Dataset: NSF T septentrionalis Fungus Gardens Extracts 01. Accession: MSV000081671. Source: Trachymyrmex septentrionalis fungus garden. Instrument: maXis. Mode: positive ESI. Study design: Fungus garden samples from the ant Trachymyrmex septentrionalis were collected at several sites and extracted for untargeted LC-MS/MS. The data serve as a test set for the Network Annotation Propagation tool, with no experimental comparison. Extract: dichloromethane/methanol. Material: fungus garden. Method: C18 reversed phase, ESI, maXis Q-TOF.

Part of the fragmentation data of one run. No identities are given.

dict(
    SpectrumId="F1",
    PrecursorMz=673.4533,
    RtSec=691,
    moz=[615.4960,616.4937,617.5092,215.1566,181.0848,671.5968,239.2702,395.3333,670.4340,647.3803,417.1517,670.7227,596.6099,393.3461,651.5833,438.2550,671.6469,589.7924,615.6154,360.2542,670.6184,670.6556],
    rel_int=[100.0,21.6,18.9,16.3,13.1,13.1,12.4,10.4,10.4,10.2,8.7,8.4,8.1,7.9,6.6,6.2,6.2,6.0,5.3,4.1,3.6,3.5]
)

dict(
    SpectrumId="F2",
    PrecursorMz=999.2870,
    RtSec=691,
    moz=[355.0695,429.0879,357.0659,371.0970,356.0685,299.0625,431.0865,359.0294,430.0895,360.0278,341.0142,281.0531,372.0966,373.0853,285.0103,225.0390,447.1125,503.1060,361.0202,374.0735,303.0167,446.1155,358.0654,432.1009,415.0308,268.0054,300.0546,417.0409,227.0236,209.0285,416.0370,429.1957,225.0670,611.9642,239.0799,554.0273],
    rel_int=[100.0,38.5,34.5,34.3,34.0,22.5,21.5,20.0,19.9,18.8,14.5,14.0,13.4,9.8,9.2,7.9,7.1,6.9,6.2,5.7,5.5,5.3,5.2,5.0,4.9,4.7,4.6,4.5,4.4,4.4,4.3,4.2,3.7,3.6,3.5,3.5]
)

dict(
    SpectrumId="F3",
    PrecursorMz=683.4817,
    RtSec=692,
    moz=[615.4915,616.4976,551.3293,495.2659,607.3899,552.3274,608.3888,617.5043,300.2800,666.6448,496.2927,440.2108,664.4474,282.2829,553.3224,665.4513,365.2175,264.2708,663.4424,389.2584,667.6957,609.3828,643.5582,586.4859,497.2782,681.7156,251.0465,633.6370,383.1400,302.3030,534.3488,667.6549,498.2647,552.6143,680.2793],
    rel_int=[100.0,57.4,53.7,24.8,24.7,24.1,10.7,9.6,9.2,8.5,8.2,7.6,6.9,6.8,6.5,6.0,5.5,5.5,5.3,5.3,5.1,4.8,4.5,4.3,4.2,4.1,4.1,4.0,3.9,3.7,3.6,3.6,3.3,3.2,3.2]
)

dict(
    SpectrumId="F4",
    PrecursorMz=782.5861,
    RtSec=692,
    moz=[184.0741,695.5172,782.5958,696.5283,762.6216,780.5778,615.4944,708.5510,778.6298,616.4971,503.4016,693.5036,199.1468,414.2832,236.1471,393.2912,737.5085,496.3631,551.9831,649.3911,503.3206,185.0748,780.5238,576.5109,724.5313,623.5406,722.4796,615.7100,579.5211,608.8959,597.4908,709.5630,599.4815,761.6166,607.3853,779.5992],
    rel_int=[100.0,76.8,35.0,29.7,24.0,13.2,11.9,11.0,9.1,7.3,7.1,6.4,6.3,6.3,6.1,6.1,5.6,5.6,5.6,5.4,5.3,5.0,5.0,4.9,4.9,4.8,4.6,4.6,4.5,4.4,4.3,4.3,4.2,4.2,4.2,4.1]
)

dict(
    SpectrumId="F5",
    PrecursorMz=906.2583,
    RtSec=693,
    moz=[355.0697,429.0920,359.0274,430.0883,225.0442,239.0963,221.0860,356.0670,415.0282,626.2656,885.5411,431.0900,281.0512,240.0949,299.0621,226.0450,241.0928,285.0072,416.0426,344.9725,341.0203,538.2500,903.5843,625.2675,357.0712,266.9935,360.0201,342.0186,491.0752,343.0167,475.0090,756.5006,300.0681,492.0366,503.1016,399.0070],
    rel_int=[100.0,54.8,53.7,35.9,35.0,31.8,31.2,29.9,29.3,23.3,21.8,21.7,21.2,20.0,16.6,14.3,14.2,14.2,14.1,13.5,13.2,12.2,12.2,11.8,11.7,11.0,10.6,10.2,9.7,9.3,9.2,9.2,8.9,8.9,8.3,8.1]
)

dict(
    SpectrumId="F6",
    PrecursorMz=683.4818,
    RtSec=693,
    moz=[615.4987,607.3884,616.4891,551.3282,300.2924,495.2615,496.2652,608.3935,617.4913,282.2828,552.3372,265.2624,667.6385,649.4221,668.6553,473.3722,679.4506,655.1835,609.3904,680.4893,495.3927,666.6218,648.6385,357.0663,614.6553,386.3917,564.5012,611.8943,621.4146,667.8716,384.3757,615.9121,664.4692,347.2766,563.3648,411.3497],
    rel_int=[100.0,56.4,54.9,28.0,24.1,23.9,21.4,19.3,16.1,15.8,15.1,12.5,10.0,9.6,9.4,8.1,7.7,7.3,7.2,7.2,7.1,6.9,6.4,6.2,6.2,6.0,6.0,5.8,5.6,5.5,5.3,5.2,5.2,5.1,5.1,5.0]
)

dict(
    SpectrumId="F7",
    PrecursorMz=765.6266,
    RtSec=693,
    moz=[762.6190,763.6223,761.6097,499.3829,498.3712,734.5867,500.3894,502.4109,236.1466,474.3820,496.3523,482.3825,750.5911,358.0625,706.6386,707.6251,237.1550,223.0623,501.4077,641.5087,674.5428,606.4688,204.1192,706.8104,494.3296,689.5214,673.5214,417.2566,499.3094,735.5904,304.1741,601.5090,721.4780,483.3762,506.3328,563.3817],
    rel_int=[100.0,86.2,63.0,53.5,35.0,27.4,23.8,14.1,13.9,13.1,13.1,10.5,9.5,8.5,7.9,7.9,7.8,7.4,7.1,6.9,6.8,6.3,6.0,6.0,5.5,5.4,5.3,5.2,5.1,5.1,4.9,4.9,4.9,4.6,4.5,4.4]
)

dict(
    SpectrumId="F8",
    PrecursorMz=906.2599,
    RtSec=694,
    moz=[355.0684,359.0267,429.0923,299.0651,281.0515,430.0917,360.0285,239.0972,415.0372,431.0880,221.0847,356.0734,625.2706,903.5521,240.0999,565.2380,361.0284,537.2490,227.0231,416.0371,362.0283,357.0721,295.0968,342.1164,489.0567,222.0952,878.3446,270.9841,333.2245,190.9999,626.3429,606.2471,885.5776,369.1195,627.2679,342.0161],
    rel_int=[100.0,73.8,70.4,54.1,44.6,40.5,36.9,34.3,30.9,29.1,26.4,25.4,25.3,24.7,20.3,19.8,18.6,15.7,15.1,14.9,14.6,12.8,11.6,11.2,11.0,10.3,10.2,9.3,9.3,9.1,9.0,8.8,8.8,8.5,8.5,8.3]
)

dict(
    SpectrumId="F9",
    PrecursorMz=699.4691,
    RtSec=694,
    moz=[641.5084,642.5130,576.5251,442.2350,253.2494,433.2319,598.4943,643.5144,575.5075,359.0299,511.3195,237.2226,408.2961,577.4919,577.5310,311.2931,299.0638,643.5687,422.9865,250.1971,633.1561,563.3693,342.1956,622.2747,585.5054,680.2692,681.4205,696.7482,355.0604,645.8091,697.6503,329.1756,438.9856,460.3637,697.4730,697.6155],
    rel_int=[100.0,38.9,15.7,14.6,13.6,13.5,12.7,12.7,12.2,11.4,10.9,10.4,10.4,9.5,9.3,8.7,8.5,8.5,7.8,7.7,7.7,7.5,7.3,7.3,7.2,7.2,7.2,7.1,6.9,6.8,6.8,6.4,6.4,6.4,6.4,6.4]
)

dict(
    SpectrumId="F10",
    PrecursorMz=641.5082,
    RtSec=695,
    moz=[641.5130,387.1971,638.5521,237.0791,311.2865,255.2198,182.0954,639.5051,253.0524,639.5512,603.5208,352.1577,327.3427,639.5977,621.4698,638.4836,500.9704],
    rel_int=[100.0,19.9,18.6,18.4,17.4,16.3,14.8,12.6,11.1,10.9,9.9,9.8,7.7,7.7,6.9,6.8,5.6]
)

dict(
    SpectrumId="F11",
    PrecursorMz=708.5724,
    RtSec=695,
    moz=[708.5704,641.5074,642.5111,706.6395,474.3712,428.3295,446.3524,472.3605,198.1665,447.3436,598.2409,705.4865,706.7254,448.3632,457.0851,424.9138,209.0498,498.3683,575.5131,437.2078,576.4903,690.9644,706.4306,513.4576,690.9308,375.3041,395.2881,589.4877,238.1533,263.2419,550.4868,677.5919,643.5146,281.2670,471.3505,475.3925],
    rel_int=[100.0,93.3,61.2,31.1,22.4,15.4,12.0,10.8,9.4,9.1,9.0,8.7,8.5,8.1,8.1,8.1,7.5,7.3,7.0,6.2,6.2,6.2,6.2,6.1,6.0,5.9,5.8,5.6,5.5,5.5,5.5,5.4,5.3,5.2,5.2,5.1]
)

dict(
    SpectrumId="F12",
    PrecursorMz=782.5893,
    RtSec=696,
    moz=[695.5216,184.0712,696.5269,782.5876,697.5363,762.6204,779.6152,780.5479,693.5004,444.3374,778.6116,721.5094,779.5834,722.4789,205.1282,766.6874,719.9903,764.6441,292.1298,723.4850,597.4872,259.2402,751.5688,714.2070,765.6409,780.6224,761.4579,571.4067,708.5294,503.4189,478.3449,500.3920,715.5709,479.3608,724.5371,706.5541],
    rel_int=[100.0,72.0,53.0,38.3,28.0,22.8,19.0,18.5,17.8,16.5,15.5,14.8,14.5,14.1,13.7,13.2,12.2,12.2,11.5,11.3,11.2,11.1,11.1,11.0,10.6,10.2,10.0,9.6,9.6,9.1,9.0,8.9,8.9,8.8,8.8,8.6]
)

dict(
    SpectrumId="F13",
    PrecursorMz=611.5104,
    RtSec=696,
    moz=[611.5180,608.6254,609.3612,569.5482,309.2863,417.2395,269.9666,313.2729,355.0669,220.0515,327.3340,555.5468,526.4131,502.3535,609.6190],
    rel_int=[100.0,10.7,10.2,9.5,8.1,8.0,6.9,6.9,6.8,6.2,6.0,5.6,4.9,3.7,2.8]
)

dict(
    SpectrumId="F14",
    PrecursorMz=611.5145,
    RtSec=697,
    moz=[611.5164,609.6057,299.0641,337.2684,553.3977,575.4913,265.2480,609.3334,286.0083,609.4913,281.0470,609.3985,504.9517,542.3571,607.0923,565.3919,568.5331,608.6017,569.5234,242.1098],
    rel_int=[100.0,8.4,7.4,6.7,6.7,6.4,5.9,5.8,5.5,5.1,4.6,4.4,4.3,4.0,3.9,3.5,3.2,3.1,2.9,2.1]
)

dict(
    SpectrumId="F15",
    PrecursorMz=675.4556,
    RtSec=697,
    moz=[615.4911,615.5968,393.3142,616.5156,173.0916,303.2367,516.4239,617.6520,673.6480,235.2545,315.1087,213.1111,672.5718,606.4932,673.5812,617.4961,615.9810,394.3074,550.9937,631.3458,672.5135,607.4022,482.4793,673.5311],
    rel_int=[100.0,37.7,31.3,27.9,23.4,20.9,18.1,17.7,17.5,16.4,15.6,14.9,13.6,12.6,12.6,12.4,12.2,11.7,10.9,10.9,9.4,9.2,7.9,6.4]
)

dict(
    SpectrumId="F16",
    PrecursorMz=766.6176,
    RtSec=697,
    moz=[764.6347,763.6171,762.6287,706.6333,707.6296,500.3817,735.5881,681.4979,766.6263,641.4991,498.3802,734.5801,764.5786,708.6554,673.5001,763.8018,683.4753,184.0746,175.0321,748.5914,334.1249,502.4060,236.1585,373.2497,646.6568,474.3740,762.5322,544.5173,682.4904,575.5024,694.5436,651.4741,763.3215,709.5509,728.5826,764.1876],
    rel_int=[100.0,86.1,75.1,73.1,67.3,39.7,33.1,29.7,25.5,25.2,24.0,23.4,20.2,18.8,17.3,14.9,14.6,14.5,12.4,12.4,12.1,11.9,11.6,11.6,11.5,11.2,11.2,10.9,10.6,10.4,10.4,10.2,10.2,10.0,9.9,9.9]
)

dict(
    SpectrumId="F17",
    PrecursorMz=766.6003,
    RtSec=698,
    moz=[762.6186,763.6158,764.6243,706.6390,734.5883,499.3827,500.3893,707.6368,502.4072,236.1455,498.3794,681.5111,480.3668,299.0654,505.3347,708.6393,197.0087,735.5925,504.4303,606.4937,601.5117,763.5182,496.3640,590.5095,751.6262,739.6743,508.3134,453.7926,722.6796,372.2760,448.3394,736.5764,419.2479,396.3262,697.5543,671.4979],
    rel_int=[100.0,93.2,91.2,82.0,48.7,38.1,37.0,36.5,28.6,20.8,17.9,14.9,14.0,13.9,13.4,12.1,11.2,11.1,10.9,10.7,10.6,10.6,10.5,10.5,10.1,9.5,9.4,9.0,9.0,8.8,8.8,8.4,8.2,8.1,8.1,7.9]
)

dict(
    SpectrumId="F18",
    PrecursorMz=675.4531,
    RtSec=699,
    moz=[615.4991,393.3226,173.0942,394.3198,616.4898,673.6593,335.2500,426.4101,174.1077,412.3462,575.4453,629.4830,615.6143,381.2938,576.5137,395.3225,540.4778,572.8559,672.4270,313.2730,672.6026,673.3640,505.3468,563.3641,241.1945,626.6567,367.3325,227.1391],
    rel_int=[100.0,50.6,47.0,28.2,26.9,18.5,14.9,14.6,14.4,14.2,13.2,12.1,12.0,11.3,10.7,10.4,10.2,9.7,9.2,8.3,8.3,8.0,7.6,7.6,6.9,6.4,5.7,4.5]
)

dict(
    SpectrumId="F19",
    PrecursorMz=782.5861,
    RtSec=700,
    moz=[184.0723,695.5198,696.5294,708.5481,694.5079,697.5366,762.6145,502.3971,693.5038,779.6287,699.5438,763.6248,782.5746,779.5300,643.5083,415.2806,598.4995,681.5430,698.5342,710.5826,711.5465,764.6326,263.2437,575.5763,722.4601,360.1669,709.5424,311.2184,740.4400,646.5572,691.4856,361.0193,600.4795,739.4078,765.6329,551.3163],
    rel_int=[100.0,91.7,23.4,21.2,20.3,18.2,17.5,15.3,14.4,14.0,13.3,11.3,11.0,10.6,10.5,10.4,10.3,9.8,9.7,9.3,9.1,8.7,8.4,8.3,8.1,7.9,7.7,7.6,7.4,7.3,7.2,7.1,7.1,6.8,6.8,6.7]
)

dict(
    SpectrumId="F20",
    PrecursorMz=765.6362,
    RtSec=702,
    moz=[762.6086,761.6080,763.6243,498.3737,499.3821,765.6398,500.3889,481.3741,706.6296,641.5116,236.1432,734.5859,606.4710,353.2964,735.5884,502.3989,474.3742,645.5370,739.4632,734.6354,499.4418,503.4253,707.6431,762.7140,372.2647,540.0544,500.3252,711.4980,650.4504,326.2978,529.3661,538.3259,651.4702,763.8667,501.3929,762.7978],
    rel_int=[100.0,87.3,79.9,36.6,33.8,33.3,24.9,19.2,16.8,15.3,12.1,11.2,10.1,9.7,8.9,8.3,7.5,7.3,7.2,7.1,6.9,6.9,6.6,6.5,6.1,5.7,5.4,5.3,5.1,5.1,4.7,4.7,4.6,4.4,4.3,4.3]
)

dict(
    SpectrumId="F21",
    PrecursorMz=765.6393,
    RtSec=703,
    moz=[762.6166,763.6174,761.6086,498.3774,499.3806,500.3908,641.5115,706.6362,502.4012,765.6333,236.1456,734.6034,642.5175,651.4631,650.4765,501.3977,763.5286,436.3815,645.5422,494.3434,184.0726,360.1828,705.5014,480.3556,381.3021,670.9677,481.3644,474.3827,750.5880,725.5370,762.1608,607.4174,646.5292,482.3940,735.5853,237.1266],
    rel_int=[100.0,90.1,37.3,33.3,32.4,25.5,17.7,17.2,15.7,14.3,8.7,8.7,7.8,7.3,7.0,6.9,6.1,6.0,5.6,5.5,5.4,5.3,5.3,5.2,5.1,5.1,5.0,4.8,4.7,4.5,4.5,4.4,4.4,4.3,4.3,4.2]
)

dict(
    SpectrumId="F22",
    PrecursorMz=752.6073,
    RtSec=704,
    moz=[750.6233,734.5890,735.6019,496.3615,474.3747,749.6160,669.4988,736.6231,378.3304,488.3958,392.2572,678.5065,453.3440,732.5690,713.9685,479.3646,748.6080,494.3504,697.5248,615.5013,383.1555,749.5508,453.2341,702.6302,479.3252,457.3756,582.4860,434.3452,476.3408,551.3286,236.1468,478.3622,737.6154,484.3480,691.3484,512.3635],
    rel_int=[100.0,93.0,24.4,19.6,17.7,13.5,11.4,10.5,7.3,7.0,6.8,6.8,6.6,6.6,6.4,6.2,6.1,6.0,6.0,5.7,5.5,5.5,5.3,5.1,5.1,5.0,4.9,4.8,4.8,4.8,4.6,4.5,4.4,4.3,4.3,4.2]
)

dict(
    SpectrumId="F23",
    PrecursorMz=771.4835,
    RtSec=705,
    moz=[221.1153,711.5243,431.2863,525.3565,299.0597,355.0752,491.4025,278.0543,711.5736,712.5496,373.3548,679.5350,219.0016,641.4966,545.3479,311.2874,375.1875,769.6863,495.3613,670.0684,713.5344,655.4854,750.5809,769.8342,734.6038,687.5069,769.5807,236.1496,498.3810,681.4810,675.5424,714.5476,476.3805,577.5106,686.5425,753.4321],
    rel_int=[100.0,100.0,89.2,89.2,86.8,77.5,77.5,76.0,72.1,71.3,69.0,67.4,63.6,62.8,58.9,57.4,57.4,56.6,53.5,53.5,53.5,52.0,51.2,51.2,50.4,48.8,45.7,44.2,43.4,43.4,42.6,41.9,41.1,41.1,41.1,41.1]
)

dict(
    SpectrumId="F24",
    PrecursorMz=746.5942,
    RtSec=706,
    moz=[746.5939,484.3595,237.1485,498.3794,744.5627,486.3707,485.3651,487.3832,677.5831,500.3738,686.5753,584.9666,207.1773,474.3899,676.5794,744.4984,699.2250,653.5750,344.3270,742.7559,585.4854,604.5399,313.1970,490.4367,597.4770,265.1897,637.4697,658.5148,743.5792,400.3439,656.2418,670.5402,480.3687,427.3391,478.9935,742.4669],
    rel_int=[100.0,67.5,26.8,24.1,21.6,19.9,14.4,14.1,13.8,12.4,12.0,10.7,10.5,10.4,10.4,9.5,9.1,8.8,8.7,8.7,8.6,8.2,7.5,7.4,7.1,7.0,7.0,6.6,6.6,6.5,6.5,6.5,6.3,6.2,6.2,6.2]
)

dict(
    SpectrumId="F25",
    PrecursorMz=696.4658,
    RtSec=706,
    moz=[575.4982,598.4886,432.3444,597.4854,433.3347,692.7344,340.2834,364.2892,694.7144,219.1150,237.2164,285.1267,233.1733,694.5688,313.2660,456.3402,605.5031,462.5070,577.5073,678.5376,693.5945,410.3294,576.5013,377.3303,431.3148,245.1846,352.2488,574.5737,355.0800,571.0062,323.2877,642.5230,678.5844,641.4940,694.1628,578.5127],
    rel_int=[100.0,37.3,32.7,32.2,30.8,24.8,24.0,21.4,19.8,19.4,18.5,17.1,16.9,16.9,16.1,16.1,15.1,14.9,14.7,14.7,13.9,13.7,13.7,13.3,13.3,12.7,12.5,12.3,11.7,10.9,10.7,10.3,10.1,9.9,9.9,9.7]
)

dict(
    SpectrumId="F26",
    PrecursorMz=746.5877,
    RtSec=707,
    moz=[746.5810,744.5693,484.3629,657.4932,236.1467,635.4570,743.5160,499.3798,498.3690,519.2878,486.3788,205.0152,466.3513,415.2367,744.6694,485.3842,510.3440,511.0064,658.4995,366.1732,255.0835,700.5913,484.9199,732.5630,236.8465,492.3188,727.6197,629.3885,573.4853,744.7426,625.5999,487.3798,646.9504,615.1965],
    rel_int=[100.0,45.0,39.7,31.2,21.9,21.6,18.7,17.2,16.6,16.5,15.5,14.9,14.1,13.8,11.5,11.4,11.0,10.2,10.2,10.0,9.2,9.2,8.7,8.5,7.8,7.8,7.3,7.1,6.6,6.3,6.1,5.9,5.8,5.6]
)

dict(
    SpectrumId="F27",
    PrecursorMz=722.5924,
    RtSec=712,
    moz=[722.5934,460.3613,474.3757,461.3694,563.1607,457.3362,708.5681,237.1502,646.9376,706.5667,461.4161,474.4243,440.3608,306.0395,452.2968,677.5804,283.2850,366.2949,563.4518,495.2565,605.5389,438.2190,720.5749,719.5192,484.3638,595.4734,599.4901,486.3815,600.5132,603.5261,663.6666,463.2933,563.4954,607.3969,719.4401,484.3328],
    rel_int=[100.0,25.8,24.8,22.1,12.9,12.7,12.1,11.3,11.2,11.2,10.3,10.1,9.8,9.1,9.1,9.0,8.9,8.8,8.4,8.3,8.3,8.1,7.8,7.5,7.4,7.4,7.4,7.1,6.8,6.6,6.6,6.4,6.3,6.3,6.3,6.2]
)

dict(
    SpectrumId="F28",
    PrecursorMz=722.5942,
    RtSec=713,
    moz=[722.5956,460.3579,720.5856,357.3067,365.2849,456.3772,718.7293,437.2180,613.4287,595.4581,624.5043,484.3620,623.5049,720.4136,685.4269,560.8142,261.2513,439.3184,456.3420,457.2177,559.3320,438.3033,691.3963,461.3724,719.5766,427.2112,556.4905,243.8291,487.2873,548.0281,610.0194,600.5191,451.2091,574.4905,719.1781,720.4558],
    rel_int=[100.0,91.2,33.9,28.2,22.5,19.4,19.4,19.2,19.2,18.9,18.5,18.1,17.8,17.0,16.1,15.6,14.8,14.5,14.5,14.3,14.3,14.1,13.7,12.6,12.6,12.1,12.1,11.9,11.7,11.7,11.7,11.5,11.2,11.2,11.0,11.0]
)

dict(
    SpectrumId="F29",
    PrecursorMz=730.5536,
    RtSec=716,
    moz=[470.3477,498.3696,472.3636,643.5010,474.3824,622.4923,496.3574,424.3654,728.8629,410.3508,475.2207,236.1694,496.3938,389.2533,470.3889,369.3040,644.4951,301.2076,497.3699,308.2406,323.2981,471.3665,479.3564,454.2432,727.5210,345.1839,376.2853,728.6171,541.4208,209.1186,495.3276,480.3575,641.4760,265.2466,728.1335,236.1401],
    rel_int=[100.0,97.5,87.5,86.1,77.6,75.1,69.6,63.7,57.7,56.7,48.2,47.7,47.3,42.3,41.3,39.8,38.3,37.8,37.8,36.3,35.8,35.8,35.8,33.3,33.3,32.8,31.8,31.8,30.8,30.3,29.8,29.3,29.3,28.9,28.9,28.3]
)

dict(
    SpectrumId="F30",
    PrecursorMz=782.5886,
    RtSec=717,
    moz=[695.5192,696.5232,184.0727,782.5830,694.5073,693.5237,697.5293,709.5546,780.5955,707.5661,762.6124,575.4944,163.1438,692.4762,708.5628,723.5226,423.2574,739.4150,456.3649,318.2123,375.2165,725.5507,706.5396,661.2081,760.6328,286.0125,710.5626,699.3309,723.6105,392.2544,444.3388,184.1517,429.2778,502.3416,321.2683,599.4688],
    rel_int=[100.0,47.0,42.5,38.4,22.5,16.5,14.4,13.0,11.4,10.1,9.7,9.1,9.0,8.8,8.8,8.5,7.9,7.9,7.7,7.6,7.2,6.9,6.7,6.6,6.6,6.3,6.2,6.1,6.0,5.9,5.7,5.6,5.6,5.6,5.3,5.3]
)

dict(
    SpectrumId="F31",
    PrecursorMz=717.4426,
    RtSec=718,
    moz=[717.4451,456.3279,461.2020,364.2799,460.3749,598.4940,619.4650,715.5370,308.2174,623.5295,619.4952,372.2407,714.6670,453.0387,713.5811,599.5213,622.5021,462.1924,590.5367,634.6573,397.3723,623.4781,661.5488,714.4172,688.6417,617.4523,620.4679,573.7662,591.5501,653.5710],
    rel_int=[100.0,26.0,21.0,20.2,11.8,11.6,10.7,10.1,9.5,9.5,9.3,9.2,9.0,8.9,8.9,8.2,7.9,7.5,6.7,6.7,6.3,6.1,6.1,6.1,5.9,5.7,5.1,4.1,3.9,3.3]
)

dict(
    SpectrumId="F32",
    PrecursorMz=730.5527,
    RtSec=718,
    moz=[730.5507,472.3602,474.3844,470.3424,496.3522,621.4810,498.3703,643.5042,727.4666,601.5057,208.1213,239.0762,433.3053,236.1711,184.0773,624.9254,727.4162,645.5034,168.0156,454.3647,289.1273,468.3337,635.4504,384.3531,201.1243,236.1561,644.4804,706.4998,325.1731,595.4770,686.4583,617.4428,646.5042,713.6155,686.5779,670.5786],
    rel_int=[100.0,56.5,55.7,37.5,33.8,26.3,25.0,24.6,23.8,23.6,21.8,21.8,21.4,21.2,19.3,18.6,18.6,18.2,17.3,16.9,16.5,16.3,16.1,15.8,15.4,15.2,15.2,15.2,14.8,14.8,14.8,14.6,14.3,14.3,14.1,13.7]
)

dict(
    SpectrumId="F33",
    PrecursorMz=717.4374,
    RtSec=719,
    moz=[717.4449,461.2066,599.5078,397.9559,552.5087,615.5062,194.1043,619.4623,458.3491,440.4989,462.4036,439.3095,714.7101,195.0026,207.0344,622.4539,613.1383,598.4925,600.5364,439.2194,438.2077,460.3559,437.2037,463.2205,181.9483,670.5033,367.3341,613.3267,338.2779,591.4974,603.4807,672.5372,714.6157,544.9937,715.5793,447.2929],
    rel_int=[100.0,55.8,21.1,17.7,15.1,15.1,14.6,14.2,14.0,12.6,12.6,12.3,12.1,11.8,11.6,11.6,11.1,10.5,10.5,10.2,10.0,9.8,9.6,9.6,9.3,9.3,8.9,8.9,8.8,8.8,8.2,8.1,7.7,7.4,7.4,7.0]
)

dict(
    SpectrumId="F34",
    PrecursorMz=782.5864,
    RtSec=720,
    moz=[695.5186,184.0721,696.5269,697.5345,708.5499,782.5917,694.5009,780.5718,693.4864,778.6080,779.6254,698.5349,762.6160,721.4828,764.6198,723.5063,607.3821,206.0214,597.4795,442.3449,184.1228,708.8359,737.4003,185.0777,299.0605,371.2298,722.4632,764.8892,780.4803,742.5206,599.4764,239.2319,356.0798,763.6646,301.0587,194.9908],
    rel_int=[100.0,58.2,25.4,22.8,18.8,16.0,13.0,9.9,9.5,8.8,8.7,8.6,7.9,7.8,6.5,6.3,6.2,5.5,5.5,5.3,5.2,5.2,5.2,5.1,5.1,4.9,4.8,4.8,4.8,4.6,4.5,4.4,4.4,4.4,4.3,4.2]
)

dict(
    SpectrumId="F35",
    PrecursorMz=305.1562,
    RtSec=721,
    moz=[305.1537,303.1474,286.1636,217.8788,214.1581,197.0508,239.1529,260.1501],
    rel_int=[100.0,8.9,5.8,5.2,5.0,4.4,4.3,2.5]
)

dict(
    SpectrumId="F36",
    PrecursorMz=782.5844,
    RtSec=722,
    moz=[695.5200,184.0731,782.5907,696.5319,694.5069,597.4841,708.5708,693.5048,721.4706,697.5195,780.2913,762.6278,779.6222,621.4464,765.6323,778.6070,575.5016,698.5350,724.5157,598.4857,709.5637,764.6736,739.4341,352.2263,780.6345,483.3688,343.2717,313.2718,692.4740,780.5702,641.9326,599.4830,706.5321,563.4626,511.3515,722.4727],
    rel_int=[100.0,54.0,34.7,33.9,19.7,14.6,11.1,11.0,10.1,9.9,9.3,8.4,8.4,8.3,8.1,8.1,7.9,7.9,7.8,7.7,7.6,7.4,6.7,6.6,6.6,6.4,6.3,5.9,5.6,5.5,5.4,5.2,5.1,5.1,4.9,4.8]
)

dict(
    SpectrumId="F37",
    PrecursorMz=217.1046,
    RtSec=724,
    moz=[217.1049,215.1205,189.1353,172.1110],
    rel_int=[100.0,17.4,13.3,11.0]
)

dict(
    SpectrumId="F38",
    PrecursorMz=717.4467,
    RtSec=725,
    moz=[717.4434,621.4716,461.2051,619.4731,599.5031,575.5070,437.2078,577.5208,597.4861,463.2153,462.2022,576.5181,603.5218,461.2497,620.4647,715.4155,622.4851,600.5111,601.5121,604.5247,193.1588,239.2413,623.4868,264.2403,306.2821,617.5473,658.9600,194.1049,574.4924,236.1472,575.5698,602.5219,195.1719,337.9156,548.3079,436.2390],
    rel_int=[100.0,18.2,12.7,11.4,10.9,10.7,9.0,8.1,6.8,5.7,5.6,5.3,5.2,4.8,4.8,4.7,4.6,4.4,4.4,4.3,4.0,4.0,3.9,3.7,3.5,3.1,3.1,3.1,3.1,3.0,3.0,2.9,2.8,2.7,2.7,2.5]
)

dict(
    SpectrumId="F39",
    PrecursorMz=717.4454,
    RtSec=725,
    moz=[717.4430,461.2051,575.5022,577.5182,621.4733,600.4998,437.1992,599.5036,619.4748,603.5253,573.4821,578.5237,462.2102,263.2318,195.0091,579.5349,459.1769,598.4926,601.5168,681.5975,265.2623,574.4896,576.5081,461.2630,620.4771,623.4911,714.5670,463.2143,313.2773,320.2819,462.3340,599.6703,614.5845,715.5211,591.3660,713.6100],
    rel_int=[100.0,28.7,17.0,15.0,12.8,12.6,11.9,11.5,8.2,8.1,7.9,7.6,6.3,6.0,5.4,5.0,4.1,4.0,3.6,3.6,3.5,3.5,3.4,3.4,3.3,3.3,3.3,3.2,3.2,3.1,3.0,3.0,2.9,2.7,2.7,2.7]
)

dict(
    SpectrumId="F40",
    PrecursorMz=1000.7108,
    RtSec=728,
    moz=[252.0234,226.9499,879.4872,802.5297,654.1749,771.6815,795.5439,803.5259,420.8891,589.8623,880.4741,746.4744,352.9909,379.1224,570.7784,997.4858,772.6974,888.5904,457.8535,970.1922,348.9083,997.7479,350.1679,982.5745,772.6735,876.7108,621.4837,578.4235,970.4327,772.7690,663.8625,275.0475,780.5490,445.0807,642.2354,620.4904],
    rel_int=[100.0,18.1,13.4,13.2,12.3,11.8,10.9,9.5,9.3,9.0,8.8,8.5,8.4,8.2,8.2,8.2,8.0,8.0,8.0,7.7,7.6,7.4,7.2,7.2,7.1,6.9,6.8,6.8,6.3,6.2,6.2,6.0,6.0,5.9,5.9,5.8]
)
